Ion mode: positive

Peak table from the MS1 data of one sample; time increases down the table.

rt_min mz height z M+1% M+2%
1.87 408.975 2.8e1 - - -
1.87 830.224 2.0e1 - - -
1.88 189.955 4.8e1 - - -
1.88 355.058 4.6e1 - - -
1.88 213.973 3.2e1 - - -
1.88 538.097 2.4e1 - - -
1.89 269.151 8.6e1 - - -
1.89 484.081 7.6e1 - - -
1.89 152.057 7.5e1 - - -
1.89 307.571 7.2e1 - - -
1.89 119.053 6.2e1 - - -
1.89 213.978 3.6e1 - - -
1.89 217.954 2.8e1 - - -
1.91 241.148 7.9e1 - - -
1.91 260.156 4.8e1 - - -
1.91 113.968 4.1e1 - - -
1.92 141.964 3.7e1 - - -
1.93 170.043 3.2e1 - - -
1.93 130.970 3.2e1 - - -
1.95 133.108 7.0e1 - - -
1.97 260.149 5.4e1 - - -
1.98 121.070 2.3e1 - - -
1.99 241.151 4.9e1 - - -
1.99 247.125 4.1e1 - - -
2.00 247.121 4.3e1 - - -
2.00 219.130 3.4e1 - - -
2.00 916.233 2.4e1 - - -
2.00 229.143 6.3e1 - - -
2.00 128.952 3.1e1 - - -
2.01 141.960 3.7e1 - - -
2.02 780.244 8.3e1 - - -
2.02 153.070 2.1e1 - - -
2.02 260.185 2.0e1 - - -
2.03 258.135 3.3e1 - - -
2.04 474.190 3.1e1 - - -
2.05 116.074 4.1e1 - - -
2.06 186.076 3.1e1 - - -
2.11 261.136 6.0e1 - - -
2.11 246.142 2.2e1 - - -
2.11 141.961 4.4e1 - - -
2.11 184.057 3.5e1 - - -
2.12 334.147 6.5e1 - - -
2.14 156.034 1.7e1 - - -
2.15 113.967 4.9e1 - - -
2.16 464.057 5.7e1 - - -
2.16 384.002 2.0e1 - - -
2.16 464.050 5.2e1 - - -
2.16 123.045 1.6e1 - - -
2.18 130.972 3.7e1 - - -
2.18 186.957 1.7e1 - - -
2.19 262.135 1.9e1 - - -
2.21 568.097 4.5e1 - - -
2.21 420.085 3.3e1 - - -
2.21 317.167 1.6e1 - - -
2.22 150.054 6.0e1 - - -
2.23 182.076 1.6e1 - - -
2.26 203.137 5.8e1 - - -
2.27 166.085 2.2e1 - - -
2.30 538.095 5.9e1 - - -
2.30 141.055 2.0e1 - - -
2.30 109.034 1.7e1 - - -
2.31 464.056 1.6e1 - - -
2.32 189.121 5.4e1 - - -
2.32 286.131 5.2e1 - - -
2.32 158.003 3.2e1 - - -
2.32 388.205 2.9e1 - - -
2.33 283.122 4.8e1 - - -
2.33 405.048 2.4e1 - - -
2.34 405.038 1.7e1 - - -
2.35 139.038 2.0e1 - - -
2.36 374.088 4.3e1 - - -
2.36 203.051 3.1e1 - - -
2.36 376.150 2.2e1 - - -
2.36 162.023 1.7e1 - - -
2.37 141.961 5.1e1 - - -
2.38 128.958 3.8e1 - - -
2.38 215.135 3.3e1 - - -
2.38 179.049 4.7e1 - - -
2.38 268.096 1.7e1 - - -
2.39 217.151 8.4e1 - - -
2.39 128.952 4.0e1 - - -
2.39 120.088 1.6e1 - - -
2.41 162.020 2.3e1 - - -
2.42 535.089 3.7e1 - - -
2.42 459.178 3.0e1 - - -
2.43 305.109 5.4e1 - - -
2.44 187.053 3.6e1 - - -
2.44 169.047 6.8e1 - - -
2.44 187.058 4.1e1 - - -
2.47 128.953 3.4e1 - - -
2.48 113.968 5.1e1 - - -
2.49 338.081 1.8e1 - - -
2.49 452.147 1.7e1 - - -
2.50 116.074 3.5e1 - - -
2.51 219.962 2.8e1 - - -
2.52 141.963 3.4e1 - - -
2.52 186.957 1.7e1 - - -
2.53 376.145 1.5e1 - - -
2.55 149.060 8.5e1 - - -
2.55 103.058 8.4e1 - - -
